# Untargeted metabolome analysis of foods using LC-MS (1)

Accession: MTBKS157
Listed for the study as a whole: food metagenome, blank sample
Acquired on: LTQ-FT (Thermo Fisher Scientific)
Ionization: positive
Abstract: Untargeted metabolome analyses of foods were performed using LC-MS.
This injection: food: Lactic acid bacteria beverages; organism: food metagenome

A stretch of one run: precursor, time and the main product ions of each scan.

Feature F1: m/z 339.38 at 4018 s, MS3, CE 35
* 321.232 -> 100.0
* 189.389 -> 3.6
* 303.367 -> 3.4
* 297.286 -> 3.2
* 295.454 -> 3.1
* 148.824 -> 3.1
* 283.330 -> 3.0
* 175.218 -> 2.8
* 161.096 -> 2.5
* 245.340 -> 2.4

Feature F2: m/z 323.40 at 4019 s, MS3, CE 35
* 305.643 -> 100.0
* 183.094 -> 39.9
* 245.156 -> 32.8
* 171.078 -> 31.0
* 287.282 -> 30.9
* 163.152 -> 30.0
* 279.314 -> 27.8
* 239.374 -> 19.5
* 161.052 -> 17.5
* 135.012 -> 13.6

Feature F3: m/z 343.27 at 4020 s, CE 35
* 325.274 -> 100.0
* 307.100 -> 3.2
* 294.357 -> 3.0
* 247.237 -> 2.2

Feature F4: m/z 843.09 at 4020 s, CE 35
* 830.176 -> 100.0

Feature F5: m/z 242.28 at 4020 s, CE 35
* 130.152 -> 100.0
* 224.176 -> 48.2
* 196.019 -> 23.0
* 225.275 -> 19.4
* 201.065 -> 17.9
* 170.187 -> 12.3
* 206.186 -> 6.8
* 164.057 -> 6.4
* 71.015 -> 5.7
* 171.999 -> 5.3

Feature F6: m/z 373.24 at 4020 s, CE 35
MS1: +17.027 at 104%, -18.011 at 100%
* 355.314 -> 100.0
* 337.254 -> 17.1
* 280.984 -> 11.5
* 287.175 -> 10.3
* 356.250 -> 9.6
* 335.328 -> 7.5
* 283.113 -> 5.8
* 339.234 -> 4.9
* 327.031 -> 4.7
* 181.134 -> 4.6

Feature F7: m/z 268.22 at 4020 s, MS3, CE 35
* 212.099 -> 100.0
* 252.089 -> 7.9

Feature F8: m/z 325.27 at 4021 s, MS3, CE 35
* 307.239 -> 100.0
* 247.438 -> 31.9
* 211.343 -> 16.4
* 255.375 -> 13.4
* 225.056 -> 12.5
* 187.301 -> 11.4
* 155.091 -> 8.3
* 249.301 -> 7.1
* 297.486 -> 6.8
* 197.126 -> 6.5

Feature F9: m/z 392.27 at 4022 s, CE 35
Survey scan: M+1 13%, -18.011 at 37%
* 150.079 -> 100.0
* 282.354 -> 81.0
* 167.011 -> 76.9
* 193.020 -> 71.3
* 361.202 -> 70.5
* 279.960 -> 68.2
* 274.194 -> 66.7
* 357.280 -> 64.7
* 148.977 -> 60.1
* 369.327 -> 54.7

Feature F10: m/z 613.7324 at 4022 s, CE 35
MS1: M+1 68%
* 393.370 -> 100.0
* 580.859 -> 95.6
* 596.120 -> 95.0
* 500.220 -> 40.6
* 577.016 -> 29.3
* 511.101 -> 22.9
* 482.468 -> 20.3
* 553.519 -> 17.4
* 432.923 -> 15.9
* 578.563 -> 15.9

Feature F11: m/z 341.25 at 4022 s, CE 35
* 323.369 -> 100.0
* 247.249 -> 3.9
* 147.045 -> 2.9
* 231.159 -> 2.8
* 253.241 -> 2.7
* 295.160 -> 2.1
* 203.180 -> 2.1

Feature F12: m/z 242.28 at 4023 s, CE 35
* 129.998 -> 100.0
* 224.073 -> 38.4
* 70.978 -> 14.1
* 183.897 -> 7.8
* 153.939 -> 6.6
* 225.096 -> 6.5
* 181.036 -> 6.3
* 214.145 -> 6.1
* 206.181 -> 4.0
* 169.028 -> 3.7

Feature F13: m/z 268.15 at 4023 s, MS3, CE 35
* 212.036 -> 100.0
* 252.142 -> 2.8

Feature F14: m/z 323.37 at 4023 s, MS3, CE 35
* 305.352 -> 100.0
* 239.567 -> 92.1
* 217.342 -> 64.9
* 245.301 -> 64.4
* 153.134 -> 41.9
* 225.045 -> 41.8
* 118.950 -> 40.9
* 197.057 -> 39.6
* 235.188 -> 25.6
* 100.869 -> 23.2

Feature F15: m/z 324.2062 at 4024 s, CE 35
* 268.180 -> 100.0

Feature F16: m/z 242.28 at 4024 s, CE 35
* 130.139 -> 100.0
* 201.183 -> 39.0
* 224.095 -> 25.7
* 211.210 -> 13.6
* 71.017 -> 8.5
* 204.004 -> 4.7
* 213.983 -> 3.8
* 196.983 -> 2.5

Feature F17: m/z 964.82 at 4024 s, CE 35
* 811.209 -> 100.0
* 920.280 -> 70.9
* 946.387 -> 53.8
* 900.312 -> 32.6

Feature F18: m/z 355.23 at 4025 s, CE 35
* 337.261 -> 100.0
* 343.662 -> 16.1
* 313.937 -> 8.6
* 202.971 -> 6.7
* 255.169 -> 2.4
* 184.881 -> 2.1
* 319.339 -> 2.1

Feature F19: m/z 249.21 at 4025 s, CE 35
* 172.888 -> 100.0
* 231.091 -> 46.0
* 114.914 -> 25.6
* 116.897 -> 16.6
* 221.189 -> 8.1
* 101.018 -> 3.7
* 213.079 -> 3.0
* 203.002 -> 2.9

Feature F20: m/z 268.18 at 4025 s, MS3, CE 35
* 212.085 -> 100.0
* 252.248 -> 10.2

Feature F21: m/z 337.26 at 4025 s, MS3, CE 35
* 241.340 -> 100.0
* 319.092 -> 92.6
* 271.300 -> 70.4
* 309.348 -> 50.3
* 281.401 -> 29.0
* 159.170 -> 21.6

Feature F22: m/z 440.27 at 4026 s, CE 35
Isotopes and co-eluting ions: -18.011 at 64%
* 393.092 -> 100.0
* 330.306 -> 73.0
* 229.185 -> 63.8
* 130.989 -> 32.2
* 421.936 -> 28.7

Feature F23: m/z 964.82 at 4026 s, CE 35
* 940.664 -> 100.0
* 548.411 -> 40.9
* 946.362 -> 12.6
* 415.071 -> 9.6

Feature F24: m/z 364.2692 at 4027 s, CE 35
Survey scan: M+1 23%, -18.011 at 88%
* 304.944 -> 100.0
* 346.060 -> 96.9
* 322.081 -> 93.5
* 347.120 -> 75.4
* 355.171 -> 63.3
* 314.982 -> 47.0
* 333.139 -> 46.7
* 163.056 -> 38.8
* 284.234 -> 32.4
* 108.896 -> 30.7

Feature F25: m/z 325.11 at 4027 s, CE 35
* 268.133 -> 100.0
* 269.227 -> 75.8
* 307.149 -> 33.8
* 288.893 -> 16.2
* 162.859 -> 5.9
* 197.073 -> 3.7
* 212.057 -> 3.6
* 209.187 -> 3.3
* 206.005 -> 3.1
* 253.071 -> 2.5

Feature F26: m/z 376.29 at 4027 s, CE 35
* 358.963 -> 100.0
* 358.018 -> 61.0
* 327.124 -> 45.4
* 341.292 -> 38.7
* 285.016 -> 30.1
* 291.329 -> 25.9
* 221.000 -> 18.2
* 212.925 -> 14.1
* 255.131 -> 13.8
* 148.987 -> 10.1

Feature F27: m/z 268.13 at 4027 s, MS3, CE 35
* 212.069 -> 100.0
* 252.053 -> 3.4

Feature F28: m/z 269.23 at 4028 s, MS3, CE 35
* 213.067 -> 100.0
* 212.217 -> 21.1
* 253.166 -> 9.1
* 252.162 -> 4.5
* 192.013 -> 3.3

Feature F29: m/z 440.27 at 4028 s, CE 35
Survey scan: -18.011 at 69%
* 422.100 -> 100.0
* 377.238 -> 40.5
* 391.016 -> 37.4
* 396.424 -> 34.2
* 166.175 -> 29.2
* 405.059 -> 28.7
* 230.099 -> 26.1
* 336.076 -> 26.0
* 383.317 -> 24.9
* 215.131 -> 24.5

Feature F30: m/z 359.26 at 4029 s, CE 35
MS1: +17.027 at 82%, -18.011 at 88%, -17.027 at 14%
* 341.292 -> 100.0
* 310.378 -> 12.3
* 321.339 -> 7.4
* 323.253 -> 6.2
* 229.034 -> 5.7
* 332.369 -> 5.5
* 350.333 -> 4.1
* 250.867 -> 3.3

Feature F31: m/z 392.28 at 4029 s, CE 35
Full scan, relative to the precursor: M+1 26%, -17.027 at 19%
* 148.971 -> 100.0
* 343.005 -> 72.8
* 260.956 -> 47.1
* 261.709 -> 36.8
* 324.979 -> 30.8
* 356.896 -> 25.4
* 167.863 -> 21.3
* 231.913 -> 21.3
* 137.129 -> 20.6
* 347.144 -> 20.3

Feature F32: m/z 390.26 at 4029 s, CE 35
* 341.382 -> 100.0
* 373.081 -> 21.3
* 355.194 -> 20.3
* 340.781 -> 14.1
* 381.267 -> 10.8
* 372.456 -> 10.1
* 337.285 -> 8.3
* 323.289 -> 7.8
* 174.817 -> 6.8
* 357.931 -> 6.7

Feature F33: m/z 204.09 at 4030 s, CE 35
* 167.946 -> 100.0
* 143.921 -> 98.8
* 186.041 -> 57.5
* 125.899 -> 49.2
* 113.884 -> 44.8
* 156.174 -> 21.4
* 137.869 -> 18.9
* 95.975 -> 11.8
* 149.941 -> 7.7
* 144.983 -> 6.7

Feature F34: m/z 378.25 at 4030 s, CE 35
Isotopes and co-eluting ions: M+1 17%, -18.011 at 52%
* 360.100 -> 100.0
* 360.882 -> 49.9
* 342.350 -> 14.4
* 211.110 -> 8.5
* 329.190 -> 7.9
* 155.160 -> 6.9
* 241.123 -> 5.3
* 201.022 -> 5.2
* 289.190 -> 4.6
* 168.843 -> 3.8

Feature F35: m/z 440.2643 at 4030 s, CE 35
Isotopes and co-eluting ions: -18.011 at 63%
* 422.322 -> 100.0
* 266.808 -> 54.6
* 360.204 -> 48.9
* 143.049 -> 37.4
* 351.690 -> 30.3
* 391.157 -> 29.1
* 387.263 -> 29.1
* 404.707 -> 28.4
* 381.147 -> 26.5
* 173.111 -> 23.9

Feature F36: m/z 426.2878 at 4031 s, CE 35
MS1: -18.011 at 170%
* 408.022 -> 100.0
* 409.039 -> 58.5
* 394.969 -> 35.3
* 362.853 -> 32.2
* 390.145 -> 29.1
* 308.083 -> 28.9
* 209.000 -> 21.1
* 282.947 -> 15.3
* 171.126 -> 9.7
* 267.033 -> 7.2

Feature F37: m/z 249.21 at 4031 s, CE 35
* 173.011 -> 100.0
* 231.190 -> 30.2
* 115.033 -> 15.2
* 213.140 -> 8.1
* 175.035 -> 7.2
* 208.078 -> 7.2
* 200.089 -> 5.5
* 188.809 -> 4.5
* 232.057 -> 4.3
* 165.034 -> 4.2

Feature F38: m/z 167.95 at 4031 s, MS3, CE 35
* 150.017 -> 100.0
* 127.076 -> 81.0
* 125.960 -> 77.1
* 110.106 -> 41.0
* 122.124 -> 16.7

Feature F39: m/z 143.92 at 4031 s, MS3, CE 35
* 125.960 -> 100.0
* 116.114 -> 5.1

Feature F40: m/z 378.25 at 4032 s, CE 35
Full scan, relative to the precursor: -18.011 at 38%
* 361.173 -> 100.0
* 182.979 -> 81.8
* 360.183 -> 70.1
* 196.925 -> 59.9
* 141.073 -> 52.6
* 127.143 -> 50.8
* 139.152 -> 45.1
* 289.149 -> 39.1
* 288.174 -> 37.5
* 223.101 -> 37.4

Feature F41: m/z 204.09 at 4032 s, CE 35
* 143.961 -> 100.0
* 167.975 -> 79.7
* 125.924 -> 39.8
* 113.981 -> 38.9
* 186.051 -> 37.3
* 156.002 -> 26.7
* 137.932 -> 20.2
* 95.963 -> 10.6
* 195.189 -> 8.0
* 150.052 -> 7.8

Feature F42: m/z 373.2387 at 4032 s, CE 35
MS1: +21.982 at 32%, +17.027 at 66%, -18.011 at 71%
* 355.346 -> 100.0
* 265.189 -> 18.6
* 283.314 -> 13.7
* 259.171 -> 11.9
* 302.745 -> 9.4
* 338.056 -> 8.3
* 285.050 -> 7.9
* 263.236 -> 7.2
* 202.949 -> 6.7
* 270.006 -> 6.2

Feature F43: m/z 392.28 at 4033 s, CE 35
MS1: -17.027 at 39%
* 149.029 -> 100.0
* 374.216 -> 85.7
* 342.736 -> 79.6
* 297.927 -> 70.4
* 139.082 -> 54.2
* 193.125 -> 41.0
* 261.251 -> 35.2
* 279.007 -> 30.7
* 272.915 -> 25.2
* 147.158 -> 24.9

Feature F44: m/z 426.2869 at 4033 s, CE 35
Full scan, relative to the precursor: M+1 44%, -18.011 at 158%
* 379.748 -> 100.0
* 408.313 -> 84.0
* 398.315 -> 79.7
* 366.361 -> 60.7
* 265.179 -> 49.3
* 378.061 -> 42.5
* 140.957 -> 35.2
* 287.050 -> 34.3
* 223.090 -> 32.3
* 180.836 -> 26.4

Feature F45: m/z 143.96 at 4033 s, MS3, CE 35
* 125.980 -> 100.0

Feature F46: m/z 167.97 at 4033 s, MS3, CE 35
* 150.141 -> 100.0
* 126.141 -> 96.1
* 110.044 -> 84.3
* 70.775 -> 37.9
* 137.759 -> 35.9

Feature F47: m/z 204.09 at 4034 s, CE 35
* 168.012 -> 100.0
* 144.008 -> 96.7
* 125.954 -> 53.6
* 186.039 -> 48.5
* 113.889 -> 47.3
* 137.977 -> 24.1
* 156.017 -> 16.4
* 95.988 -> 14.8
* 150.002 -> 7.9
* 162.008 -> 4.3

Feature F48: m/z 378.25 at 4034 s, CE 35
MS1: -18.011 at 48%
* 360.163 -> 100.0
* 361.281 -> 60.9
* 143.060 -> 54.2
* 343.183 -> 38.6
* 277.256 -> 35.5
* 305.315 -> 32.1
* 342.373 -> 29.0
* 185.098 -> 28.9
* 329.081 -> 26.7
* 311.020 -> 26.6

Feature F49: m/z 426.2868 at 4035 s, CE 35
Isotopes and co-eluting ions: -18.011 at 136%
* 409.366 -> 100.0
* 252.073 -> 62.1
* 332.413 -> 51.9
* 335.282 -> 43.8
* 381.167 -> 41.2
* 408.104 -> 34.5
* 367.277 -> 23.7
* 160.832 -> 19.3
* 296.219 -> 15.5
* 270.723 -> 8.9

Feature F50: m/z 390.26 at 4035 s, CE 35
* 341.355 -> 100.0
* 355.234 -> 38.1
* 373.030 -> 32.4
* 380.462 -> 13.3
* 348.969 -> 12.1
* 359.228 -> 11.7
* 372.327 -> 8.2
* 313.278 -> 8.1
* 299.835 -> 5.9
* 323.204 -> 4.1

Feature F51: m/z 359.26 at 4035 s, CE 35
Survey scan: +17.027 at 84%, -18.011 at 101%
* 341.381 -> 100.0
* 340.773 -> 38.6
* 323.111 -> 24.8
* 310.217 -> 15.3
* 229.205 -> 8.0
* 123.078 -> 7.9
* 251.292 -> 7.3
* 224.755 -> 5.8
* 247.164 -> 5.6
* 315.323 -> 4.0

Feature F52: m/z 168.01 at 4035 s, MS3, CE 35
* 126.096 -> 100.0
* 149.899 -> 79.6
* 110.009 -> 79.2
* 126.955 -> 46.6
* 140.036 -> 14.0

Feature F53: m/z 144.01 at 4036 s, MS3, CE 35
* 125.893 -> 100.0
* 96.070 -> 7.6

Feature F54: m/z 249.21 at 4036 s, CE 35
* 172.927 -> 100.0
* 174.883 -> 30.0
* 114.966 -> 25.1
* 230.882 -> 15.6
* 213.017 -> 13.0
* 100.982 -> 10.3
* 165.059 -> 5.4
* 144.973 -> 4.4
* 205.218 -> 3.9
* 192.971 -> 3.4

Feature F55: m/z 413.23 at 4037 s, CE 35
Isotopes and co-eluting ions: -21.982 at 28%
* 395.253 -> 100.0
* 319.698 -> 35.2
* 325.208 -> 26.7
* 353.407 -> 22.6
* 298.118 -> 17.9
* 191.979 -> 17.4
* 269.268 -> 15.5
* 377.343 -> 15.2
* 311.147 -> 15.1
* 213.005 -> 14.3

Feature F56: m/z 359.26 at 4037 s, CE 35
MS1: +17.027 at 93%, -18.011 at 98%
* 341.266 -> 100.0
* 323.300 -> 31.5
* 342.159 -> 5.7
* 266.212 -> 4.6
* 281.167 -> 4.3
* 310.266 -> 4.0
* 251.052 -> 3.7
* 348.735 -> 3.6
* 170.915 -> 3.6
* 193.079 -> 2.7

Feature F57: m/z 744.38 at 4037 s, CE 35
* 725.872 -> 100.0
* 487.043 -> 92.0
* 391.189 -> 69.8
* 708.878 -> 65.9
* 505.182 -> 62.3
* 427.258 -> 58.6
* 373.052 -> 57.9
* 319.343 -> 38.4
* 697.635 -> 25.1

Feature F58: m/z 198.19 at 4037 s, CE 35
* 96.890 -> 100.0
* 83.028 -> 70.5
* 180.189 -> 63.9
* 121.008 -> 62.0
* 92.963 -> 45.0
* 79.043 -> 45.0
* 101.085 -> 31.8
* 72.098 -> 29.5
* 109.984 -> 29.3
* 106.987 -> 27.3

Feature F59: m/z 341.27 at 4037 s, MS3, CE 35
* 323.281 -> 100.0
* 233.406 -> 16.1
* 209.153 -> 14.7
* 251.228 -> 11.7
* 223.079 -> 10.2
* 257.154 -> 9.1
* 229.101 -> 9.0
* 247.158 -> 7.9
* 249.203 -> 5.4
* 227.236 -> 4.6

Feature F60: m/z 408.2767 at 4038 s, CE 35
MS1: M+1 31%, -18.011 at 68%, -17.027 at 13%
* 341.418 -> 100.0
* 390.941 -> 98.4
* 359.290 -> 67.0
* 355.316 -> 48.4
* 265.134 -> 42.8
* 318.041 -> 33.1
* 199.068 -> 32.8
* 352.247 -> 32.5
* 336.941 -> 29.2
* 344.727 -> 16.1

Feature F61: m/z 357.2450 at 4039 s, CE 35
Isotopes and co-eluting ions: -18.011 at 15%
* 339.237 -> 100.0
* 321.384 -> 4.7

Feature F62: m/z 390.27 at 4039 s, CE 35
* 341.302 -> 100.0
* 354.876 -> 48.7
* 372.882 -> 39.0
* 359.301 -> 30.6
* 358.412 -> 12.4
* 299.112 -> 8.6
* 255.085 -> 8.6
* 168.843 -> 8.5
* 243.242 -> 5.6
* 291.314 -> 4.8

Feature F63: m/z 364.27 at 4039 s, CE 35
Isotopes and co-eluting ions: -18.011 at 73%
* 346.180 -> 100.0
* 304.979 -> 62.2
* 354.918 -> 57.4
* 347.223 -> 56.7
* 315.254 -> 49.1
* 134.979 -> 31.0
* 155.082 -> 28.4
* 127.102 -> 15.5
* 295.246 -> 15.0
* 220.144 -> 13.0

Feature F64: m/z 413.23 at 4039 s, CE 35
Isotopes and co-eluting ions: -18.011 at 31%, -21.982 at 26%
* 395.327 -> 100.0
* 325.284 -> 55.8
* 311.237 -> 49.7
* 299.182 -> 31.4
* 365.092 -> 30.9
* 367.244 -> 29.2
* 396.230 -> 25.9
* 301.353 -> 25.7
* 339.655 -> 23.2
* 382.362 -> 19.3

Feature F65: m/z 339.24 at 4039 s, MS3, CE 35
* 321.327 -> 100.0
* 303.278 -> 14.6
* 261.589 -> 7.6
* 245.289 -> 5.1
* 161.107 -> 3.6
* 253.068 -> 3.4
* 311.144 -> 2.7

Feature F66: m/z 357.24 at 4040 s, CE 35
* 339.355 -> 100.0
* 321.150 -> 9.5
* 315.749 -> 5.1

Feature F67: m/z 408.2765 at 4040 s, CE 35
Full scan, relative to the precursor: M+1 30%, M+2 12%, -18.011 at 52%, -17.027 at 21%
* 390.252 -> 100.0
* 391.229 -> 48.5
* 344.204 -> 39.8
* 337.287 -> 32.8
* 359.254 -> 32.4
* 162.818 -> 28.0
* 345.060 -> 20.2
* 362.987 -> 19.4
* 202.908 -> 16.3
* 365.072 -> 14.3

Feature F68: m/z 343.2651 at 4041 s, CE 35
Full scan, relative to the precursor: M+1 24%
* 325.300 -> 100.0
* 240.287 -> 40.7
* 307.241 -> 10.7
* 293.886 -> 4.2
* 247.108 -> 3.2
* 287.284 -> 2.8
* 199.122 -> 2.6
* 181.177 -> 2.2

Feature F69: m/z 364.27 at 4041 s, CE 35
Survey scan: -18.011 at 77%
* 346.111 -> 100.0
* 347.044 -> 26.1
* 315.190 -> 18.9
* 149.136 -> 8.6
* 152.031 -> 8.5
* 277.094 -> 8.5
* 124.957 -> 8.3
* 323.049 -> 7.5
* 108.904 -> 5.7
* 214.951 -> 5.1

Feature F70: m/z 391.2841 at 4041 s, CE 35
* 356.343 -> 100.0
* 279.302 -> 99.3
* 149.066 -> 89.5
* 374.159 -> 81.4
* 345.097 -> 77.3
* 150.086 -> 67.4
* 252.094 -> 67.0
* 343.031 -> 62.1
* 302.252 -> 47.1
* 357.057 -> 43.4

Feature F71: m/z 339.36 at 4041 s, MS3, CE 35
* 321.281 -> 100.0
* 245.221 -> 12.6
* 214.953 -> 4.4
* 185.057 -> 3.8
* 225.156 -> 3.6
* 221.225 -> 3.2
* 283.456 -> 3.1
* 321.945 -> 3.1
* 231.088 -> 3.0
* 297.153 -> 2.6

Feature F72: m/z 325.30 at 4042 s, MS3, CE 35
* 307.313 -> 100.0
* 247.288 -> 55.8
* 225.154 -> 27.7
* 171.125 -> 25.6
* 163.140 -> 16.3
* 168.974 -> 13.1
* 260.864 -> 10.7
* 283.209 -> 10.5
* 183.270 -> 10.4
* 148.797 -> 9.7

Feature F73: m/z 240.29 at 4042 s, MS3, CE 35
* 182.974 -> 100.0
* 95.071 -> 18.4
* 109.089 -> 12.3
* 83.004 -> 11.6

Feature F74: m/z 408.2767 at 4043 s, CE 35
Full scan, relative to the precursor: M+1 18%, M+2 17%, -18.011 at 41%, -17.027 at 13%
* 391.430 -> 100.0
* 352.390 -> 38.9
* 197.038 -> 35.1
* 240.942 -> 22.7
* 323.217 -> 17.8

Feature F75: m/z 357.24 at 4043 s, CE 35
* 339.314 -> 100.0
* 321.307 -> 11.4
* 307.166 -> 3.8
* 283.339 -> 3.5
* 263.208 -> 3.5
* 322.386 -> 2.6
* 313.150 -> 2.5
* 308.364 -> 2.4

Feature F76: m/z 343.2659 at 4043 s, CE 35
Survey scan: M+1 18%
* 325.315 -> 100.0
* 240.262 -> 40.7
* 223.122 -> 2.2

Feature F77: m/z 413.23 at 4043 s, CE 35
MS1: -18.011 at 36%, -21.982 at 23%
* 395.355 -> 100.0
* 311.104 -> 39.6
* 327.326 -> 33.5
* 313.204 -> 23.7
* 325.298 -> 18.9
* 404.737 -> 18.3
* 269.209 -> 15.9
* 299.207 -> 15.6
* 319.337 -> 15.5
* 301.324 -> 7.8

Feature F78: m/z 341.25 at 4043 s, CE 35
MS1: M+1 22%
* 323.274 -> 100.0
* 305.306 -> 9.1
* 283.284 -> 4.9
* 313.100 -> 3.2
* 295.343 -> 3.0
* 211.045 -> 3.0
* 148.992 -> 2.9
* 221.182 -> 2.7
* 287.307 -> 2.4
* 235.240 -> 2.3

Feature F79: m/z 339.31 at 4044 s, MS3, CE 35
* 321.356 -> 100.0
* 217.255 -> 15.5
* 107.093 -> 8.2
* 201.005 -> 8.1
* 311.291 -> 7.6
* 267.042 -> 6.4
* 163.107 -> 5.9
* 271.450 -> 4.6
* 134.976 -> 4.4
* 227.319 -> 3.2

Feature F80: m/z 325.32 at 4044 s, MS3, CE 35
* 307.345 -> 100.0
* 247.280 -> 25.0
* 183.273 -> 8.4
* 209.240 -> 7.8
* 225.105 -> 7.8
* 289.321 -> 7.5
* 197.339 -> 7.4
* 109.092 -> 7.2
* 173.057 -> 6.6
* 283.035 -> 5.8

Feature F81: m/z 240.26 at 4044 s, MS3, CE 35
* 183.131 -> 100.0

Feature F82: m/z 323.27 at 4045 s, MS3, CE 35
* 305.371 -> 100.0
* 181.011 -> 53.2
* 130.949 -> 30.5
* 231.307 -> 29.5
* 260.155 -> 24.5
* 183.126 -> 24.2
* 267.637 -> 18.8
* 177.089 -> 18.4
* 245.137 -> 18.3
* 303.512 -> 17.9

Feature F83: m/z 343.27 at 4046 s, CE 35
* 325.299 -> 100.0
* 301.131 -> 5.5
* 266.987 -> 3.0
* 299.066 -> 2.6
* 145.063 -> 2.3
* 211.052 -> 2.1

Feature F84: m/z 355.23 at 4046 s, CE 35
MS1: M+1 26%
* 337.304 -> 100.0
* 313.891 -> 28.1
* 319.194 -> 6.5
* 284.876 -> 4.6
* 345.771 -> 3.6
* 311.303 -> 2.7
* 261.061 -> 2.5
* 227.076 -> 2.0

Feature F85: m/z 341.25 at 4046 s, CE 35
* 323.250 -> 100.0
* 253.235 -> 4.6
* 183.126 -> 3.6
* 295.230 -> 3.2
* 257.306 -> 3.1
* 199.036 -> 3.0
* 245.281 -> 2.7
* 298.740 -> 2.5
* 223.250 -> 2.2
* 227.176 -> 2.0

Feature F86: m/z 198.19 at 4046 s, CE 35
* 180.157 -> 100.0
* 121.127 -> 54.0
* 106.875 -> 51.4
* 95.123 -> 48.8
* 162.177 -> 41.9
* 127.886 -> 39.6
* 110.979 -> 31.8
* 85.903 -> 31.8
* 181.110 -> 30.6
* 96.904 -> 29.6

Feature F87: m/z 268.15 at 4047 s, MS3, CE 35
* 212.109 -> 100.0
* 252.159 -> 4.3

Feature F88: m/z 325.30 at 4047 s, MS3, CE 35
* 307.395 -> 100.0
* 247.182 -> 68.8
* 211.183 -> 29.3
* 225.235 -> 28.8
* 255.344 -> 25.0
* 209.275 -> 15.0
* 173.189 -> 14.2
* 144.758 -> 13.6
* 243.146 -> 13.4
* 241.009 -> 12.8

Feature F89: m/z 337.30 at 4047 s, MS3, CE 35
* 319.116 -> 100.0
* 261.565 -> 50.7
* 133.045 -> 38.5
* 169.008 -> 33.0
* 181.342 -> 26.9
* 148.983 -> 23.4
* 309.356 -> 23.0
* 201.251 -> 18.9
* 291.286 -> 15.7
* 251.096 -> 15.7

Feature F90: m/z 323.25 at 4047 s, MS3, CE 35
* 245.122 -> 100.0
* 305.294 -> 50.0
* 262.957 -> 46.3
* 105.128 -> 27.4
* 183.029 -> 20.5
* 295.320 -> 19.7
* 178.853 -> 18.1
* 287.517 -> 14.0
* 134.981 -> 13.8
* 199.101 -> 11.7

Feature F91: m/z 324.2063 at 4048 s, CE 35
* 268.170 -> 100.0
* 212.130 -> 2.9

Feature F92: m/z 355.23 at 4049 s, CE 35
* 337.329 -> 100.0
* 313.887 -> 21.1
* 211.257 -> 7.8
* 135.049 -> 4.0
* 295.180 -> 3.7
* 281.044 -> 3.6
* 308.807 -> 3.4
* 311.207 -> 3.0
* 283.217 -> 2.8
* 133.011 -> 2.2

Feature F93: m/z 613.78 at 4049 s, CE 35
* 367.424 -> 100.0
* 176.810 -> 90.3
* 451.238 -> 87.5
* 551.705 -> 66.4
* 493.213 -> 52.0
* 546.005 -> 37.7
* 569.412 -> 32.9

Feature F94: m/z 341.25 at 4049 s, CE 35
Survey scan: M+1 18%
* 323.210 -> 100.0
* 305.295 -> 6.6
* 149.024 -> 3.8
* 296.089 -> 3.7
* 183.119 -> 3.6
* 307.684 -> 2.8
* 299.231 -> 2.6
* 151.127 -> 2.5
* 247.099 -> 2.2
* 313.357 -> 2.2

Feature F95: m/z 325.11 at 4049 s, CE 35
* 269.202 -> 100.0
* 268.138 -> 64.4
* 307.372 -> 21.4
* 288.832 -> 15.0
* 306.713 -> 9.5
* 283.884 -> 5.0
* 237.020 -> 4.2
* 247.019 -> 4.0
* 126.868 -> 4.0
* 104.900 -> 3.6

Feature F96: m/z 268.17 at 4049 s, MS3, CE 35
* 212.055 -> 100.0

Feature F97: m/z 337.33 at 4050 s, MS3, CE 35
* 319.292 -> 100.0
* 243.276 -> 26.3
* 211.163 -> 17.0
* 253.081 -> 12.1
* 159.244 -> 11.9
* 194.960 -> 11.7
* 201.362 -> 8.5
* 294.960 -> 7.6
* 209.210 -> 6.8
* 227.611 -> 6.6

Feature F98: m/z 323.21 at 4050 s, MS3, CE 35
* 305.297 -> 100.0
* 247.275 -> 55.0
* 172.996 -> 53.4
* 169.193 -> 40.2
* 183.004 -> 37.9
* 245.208 -> 34.4
* 241.404 -> 29.0
* 187.203 -> 28.4
* 265.218 -> 26.6
* 177.134 -> 21.4

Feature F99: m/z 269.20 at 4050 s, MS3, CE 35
* 213.071 -> 100.0
* 212.054 -> 36.6
* 253.052 -> 15.5
* 99.882 -> 4.3
* 225.249 -> 4.0
* 241.226 -> 3.8

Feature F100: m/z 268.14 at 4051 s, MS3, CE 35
* 212.094 -> 100.0
* 252.225 -> 9.1

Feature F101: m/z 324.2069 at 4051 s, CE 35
* 268.215 -> 100.0
* 306.256 -> 2.8
* 212.182 -> 2.4

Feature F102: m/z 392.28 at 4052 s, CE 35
* 374.327 -> 100.0
* 280.018 -> 99.8
* 148.971 -> 98.4
* 343.086 -> 96.0
* 166.855 -> 72.0
* 149.990 -> 54.2
* 360.263 -> 42.8
* 356.941 -> 35.8
* 325.353 -> 35.4
* 123.125 -> 34.7

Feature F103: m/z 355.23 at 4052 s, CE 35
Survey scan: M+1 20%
* 337.313 -> 100.0
* 313.838 -> 25.7
* 336.670 -> 6.2
* 300.682 -> 5.0
* 285.032 -> 3.3
* 319.262 -> 2.8
* 345.787 -> 2.6
* 227.099 -> 2.3
* 308.885 -> 2.2
* 201.150 -> 2.1

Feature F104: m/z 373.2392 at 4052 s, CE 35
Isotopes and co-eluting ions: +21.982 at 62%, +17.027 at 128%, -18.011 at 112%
* 355.206 -> 100.0
* 329.408 -> 35.2
* 337.369 -> 33.4
* 326.818 -> 25.4
* 172.835 -> 19.8
* 356.146 -> 19.8
* 331.314 -> 17.2
* 146.971 -> 16.4
* 341.357 -> 14.3
* 281.258 -> 13.4

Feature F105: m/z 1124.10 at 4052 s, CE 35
* 1082.506 -> 100.0

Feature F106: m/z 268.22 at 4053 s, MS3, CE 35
* 212.173 -> 100.0
* 252.207 -> 8.9

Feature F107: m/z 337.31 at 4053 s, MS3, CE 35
* 319.344 -> 100.0
* 219.280 -> 69.8
* 223.109 -> 62.8
* 237.158 -> 17.8
* 241.400 -> 15.5
* 166.969 -> 10.4

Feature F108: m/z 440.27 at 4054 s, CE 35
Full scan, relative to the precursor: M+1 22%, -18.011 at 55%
* 369.089 -> 100.0
* 422.113 -> 57.4
* 421.336 -> 29.9
* 371.841 -> 22.8
* 280.990 -> 21.6
* 175.225 -> 18.9
* 295.140 -> 17.3
* 201.030 -> 14.8
* 352.181 -> 13.9
* 181.213 -> 10.4

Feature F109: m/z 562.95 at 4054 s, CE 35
* 402.062 -> 100.0
* 526.197 -> 75.9
* 545.311 -> 73.3
* 544.698 -> 35.1
* 282.167 -> 23.5

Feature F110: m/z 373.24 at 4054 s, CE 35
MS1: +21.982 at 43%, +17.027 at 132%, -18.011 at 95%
* 354.873 -> 100.0
* 356.201 -> 78.5
* 279.155 -> 64.1
* 338.321 -> 37.3
* 323.186 -> 36.0
* 337.377 -> 33.5
* 281.223 -> 32.2
* 345.205 -> 26.5
* 283.166 -> 26.5
* 353.937 -> 19.1

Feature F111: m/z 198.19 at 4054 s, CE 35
* 97.106 -> 100.0
* 139.030 -> 85.4
* 179.955 -> 70.6
* 125.144 -> 66.8
* 68.992 -> 64.7
* 107.101 -> 40.6
* 82.871 -> 39.5
* 111.066 -> 39.1
* 113.113 -> 32.3
* 92.941 -> 31.3

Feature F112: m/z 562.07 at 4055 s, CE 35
* 516.087 -> 100.0
* 545.522 -> 81.3
* 423.486 -> 67.8
* 338.945 -> 54.9
* 434.372 -> 39.6
* 427.265 -> 31.1
* 517.098 -> 31.1
* 285.229 -> 17.7
* 270.224 -> 15.4

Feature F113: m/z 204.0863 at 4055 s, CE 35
* 144.004 -> 100.0
* 167.925 -> 76.7
* 186.082 -> 47.6
* 125.995 -> 44.4
* 113.972 -> 41.4
* 137.983 -> 27.1
* 155.996 -> 23.3
* 95.905 -> 15.6
* 149.886 -> 11.4
* 126.964 -> 5.3

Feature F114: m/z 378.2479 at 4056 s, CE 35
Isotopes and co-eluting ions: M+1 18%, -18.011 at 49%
* 342.964 -> 100.0
* 360.251 -> 89.7
* 361.202 -> 57.8
* 347.241 -> 54.8
* 287.741 -> 53.6
* 191.035 -> 34.7
* 201.059 -> 33.6
* 208.864 -> 23.6
* 356.274 -> 20.7
* 308.384 -> 18.2

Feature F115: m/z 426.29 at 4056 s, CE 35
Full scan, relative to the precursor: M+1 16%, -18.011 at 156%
* 315.220 -> 100.0
* 245.076 -> 90.0
* 261.048 -> 75.2
* 408.855 -> 67.7
* 409.494 -> 48.4
* 391.265 -> 44.3

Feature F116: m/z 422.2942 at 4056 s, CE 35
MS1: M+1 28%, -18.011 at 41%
* 337.227 -> 100.0
* 311.387 -> 37.2
* 404.129 -> 27.0
* 373.051 -> 25.2
* 255.265 -> 21.4
* 405.714 -> 19.8
* 297.147 -> 16.6
* 285.281 -> 16.6
* 355.321 -> 14.1
* 283.172 -> 13.1

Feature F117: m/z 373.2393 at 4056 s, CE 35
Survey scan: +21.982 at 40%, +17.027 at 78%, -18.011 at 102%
* 354.869 -> 100.0
* 337.224 -> 31.5
* 279.217 -> 23.9
* 283.232 -> 20.8
* 265.077 -> 13.3
* 301.207 -> 12.9
* 356.289 -> 12.4
* 201.075 -> 11.4
* 281.017 -> 10.4
* 243.237 -> 10.2

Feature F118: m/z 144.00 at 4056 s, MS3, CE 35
* 125.926 -> 100.0
* 101.929 -> 3.3
